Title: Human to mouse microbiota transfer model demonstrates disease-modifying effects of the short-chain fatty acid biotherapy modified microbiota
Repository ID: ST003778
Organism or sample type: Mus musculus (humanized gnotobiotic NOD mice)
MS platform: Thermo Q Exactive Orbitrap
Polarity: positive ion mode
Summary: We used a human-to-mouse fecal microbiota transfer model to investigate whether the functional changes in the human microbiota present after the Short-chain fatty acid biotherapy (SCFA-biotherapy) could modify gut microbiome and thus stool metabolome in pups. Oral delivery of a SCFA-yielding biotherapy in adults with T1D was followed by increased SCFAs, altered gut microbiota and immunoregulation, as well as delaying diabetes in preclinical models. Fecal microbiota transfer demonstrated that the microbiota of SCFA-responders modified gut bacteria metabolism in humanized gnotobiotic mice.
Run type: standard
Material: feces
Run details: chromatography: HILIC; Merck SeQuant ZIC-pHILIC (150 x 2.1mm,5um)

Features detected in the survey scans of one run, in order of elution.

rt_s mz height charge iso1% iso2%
937 171.0058 4.3e5 - - -
937 98.9843 2.6e5 - - -
937 212.0565 2.0e5 - - -
937 327.0069 1.9e5 - - -
937 265.0703 1.5e5 - - -
937 340.1801 1.5e5 - - -
937 370.9708 1.3e5 - - -
937 348.9883 1.3e5 - - -
937 337.9535 1.3e5 - - -
937 124.0399 1.3e5 - - -
937 148.0606 1.0e5 - - -
938 290.0886 8.1e5 - - -
938 89.0711 4.6e5 - - -
938 212.0790 3.0e5 - - -
938 190.9723 1.5e5 - - -
938 149.0448 1.2e5 - - -
939 131.0342 3.7e5 - - -
939 214.9697 3.0e5 - - -
939 212.1122 2.9e5 - - -
939 160.0608 1.7e5 - - -
939 250.0004 1.5e5 - - -
939 328.0470 1.5e5 - - -
939 294.2071 1.1e5 - - -
940 214.9907 3.7e5 - - -
940 252.0483 3.7e5 - - -
940 251.0547 3.3e5 - - -
940 113.0235 3.2e5 - - -
940 209.0692 2.9e5 - - -
940 153.0162 2.0e5 - - -
940 210.0079 1.5e5 - - -
940 366.9991 1.3e5 - - -
940 386.0861 1.3e5 - - -
940 252.9466 1.1e5 - - -
940 339.0049 1.0e5 - - -
941 208.9809 3.5e5 - - -
941 192.9878 2.5e5 - - -
941 188.0325 2.2e5 - - -
941 229.1814 1.5e5 - - -
942 193.0090 5.9e5 - - -
943 254.9835 2.3e5 - - -
943 166.0715 2.0e5 - - -
943 405.1993 1.3e5 - - -
944 88.0756 2.3e5 - - -
944 174.0400 1.9e5 - - -
944 398.0856 1.5e5 - - -
944 348.2575 1.1e5 - - -
944 174.1128 1.1e5 - - -
945 193.0954 1.7e5 - - -
945 320.9550 1.4e5 - - -
945 270.0833 2.1e5 - - -
946 250.1891 1.0e5 - - -
948 212.0618 2.5e5 - - -
948 340.1914 1.7e5 - - -
950 159.9960 1.2e5 - - -
950 325.9153 1.1e5 - - -
952 259.9435 1.6e5 - - -
952 176.1035 1.5e5 - - -
952 340.3402 1.1e5 - - -
953 472.3775 1.2e5 - - -
954 212.1356 1.5e5 - - -
955 212.0587 2.3e5 - - -
955 106.0500 1.4e5 - - -
957 346.0411 4.0e5 - - -
957 368.0237 2.3e5 - - -
958 112.0506 2.7e5 - - -
958 88.0757 1.8e5 - - -
959 97.0286 1.4e5 - - -
960 340.2942 2.1e5 - - -
960 340.1808 1.6e5 - - -
961 253.0089 2.7e5 - - -
961 390.0057 1.5e5 - - -
961 392.2875 1.4e5 - - -
961 248.0535 1.2e5 - - -
961 486.8669 1.1e5 - - -
963 89.0710 4.4e5 - - -
963 274.9909 1.9e5 - - -
963 213.0163 1.5e5 - - -
963 453.2782 1.3e5 - - -
964 212.1344 1.8e5 - - -
964 246.1338 1.2e5 - - -
965 332.0572 1.8e5 - - -
965 226.9049 1.3e5 - - -
966 212.0613 2.4e5 - - -
966 340.1909 2.2e5 - - -
966 212.1227 1.8e5 - - -
966 340.3156 1.8e5 - - -
966 307.2132 1.1e5 - - -
966 227.1389 1.1e5 - - -
967 158.1654 1.1e5 - - -
969 116.0020 1.3e5 - - -
972 88.0756 1.5e5 - - -
972 358.9182 1.1e5 - - -
974 208.9803 1.5e5 - - -
975 469.0504 1.1e5 - - -
975 491.0327 1.1e5 - - -
976 340.2036 1.7e5 - - -
976 212.0679 1.6e5 - - -
976 453.4101 1.5e5 - - -
977 447.0688 6.0e5 1 12 -
977 212.9752 1.3e5 - - -
